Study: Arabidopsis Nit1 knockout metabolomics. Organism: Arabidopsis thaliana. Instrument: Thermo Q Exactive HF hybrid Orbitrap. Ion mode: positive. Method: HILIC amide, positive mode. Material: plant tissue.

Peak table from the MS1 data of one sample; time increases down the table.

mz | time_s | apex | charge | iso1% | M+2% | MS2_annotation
394.119 | 375 | 3.1e7 | 1 | 14 | - |
330.119 | 380 | 1.2e7 | 1 | 15 | - | C14H20NO8+
525.175 | 381 | 3.3e7 | 1 | 24 | 5 |
814.333 | 381 | 1.7e7 | 1 | 39 | 14 |
619.277 | 382 | 2.6e7 | 1 | 38 | 8 | C33H39N4O8+
309.157 | 383 | 2.1e7 | 2 | 37 | - |
358.150 | 383 | 1.7e7 | 1 | 17 | 3 | C16H24NO8+
310.165 | 384 | 3.1e7 | 2 | 36 | - |
352.161 | 384 | 2.4e7 | 1 | 16 | 3 | C14H26NO9+
214.090 | 386 | 1.0e8 | 1 | 10 | 5 |
353.135 | 386 | 2.5e7 | 1 | 16 | 2 | C16H21N2O7+
271.132 | 387 | 2.7e7 | 1 | 10 | 4 |
465.097 | 388 | 1.3e7 | 1 | 23 | 3 |
254.161 | 389 | 1.1e8 | 1 | 12 | 1 | C11H20N5O2+
449.218 | 389 | 3.0e7 | 1 | 19 | 4 |
196.170 | 389 | 1.4e7 | 1 | 13 | - |
241.122 | 391 | 4.8e7 | 1 | 8 | 4 |
240.101 | 391 | 2.0e7 | - | - | - |
353.135 | 392 | 8.4e7 | 1 | 17 | 2 | C16H21N2O7+
90.091 | 393 | 2.5e7 | 1 | 4 | - | C4H12NO+
414.162 | 394 | 5.9e8 | 1 | 20 | 8 |
252.109 | 394 | 3.7e8 | 1 | 10 | 9 |
511.145 | 394 | 3.7e7 | 1 | 21 | 13 |
494.119 | 394 | 2.7e7 | 1 | 19 | 10 |
96.081 | 394 | 1.9e7 | 1 | 7 | - | C6H10N+
184.116 | 394 | 1.7e7 | 1 | 10 | 5 | C10H18NS+
381.140 | 394 | 1.6e7 | 1 | 19 | 8 |
164.074 | 394 | 1.4e7 | 1 | 5 | 4 |
358.150 | 394 | 1.3e7 | 1 | 17 | - | C16H24NO8+
164.111 | 398 | 1.8e7 | 1 | 8 | 4 |
178.090 | 398 | 3.1e7 | 1 | 7 | 5 | C7H16NO2S+
194.085 | 399 | 5.9e7 | 1 | 7 | 4 |
202.126 | 399 | 3.5e7 | 1 | 11 | 5 | 9-methanesulfinylnonanenitrile, C10H19NOS [M+H]+
352.161 | 399 | 1.4e7 | 1 | 14 | - | C14H26NO9+
207.065 | 399 | 1.2e7 | 1 | 12 | - | C11H11O4+
364.124 | 399 | 2.5e8 | 1 | 16 | 3 | C14H22NO10+
392.156 | 400 | 3.4e7 | 1 | 17 | 4 |
241.122 | 400 | 3.3e7 | 1 | 8 | 4 |
265.112 | 400 | 1.2e7 | 1 | 12 | 4 | C12H17N4OS+
229.155 | 400 | 3.9e8 | 1 | 12 | 1 | C11H21N2O3+
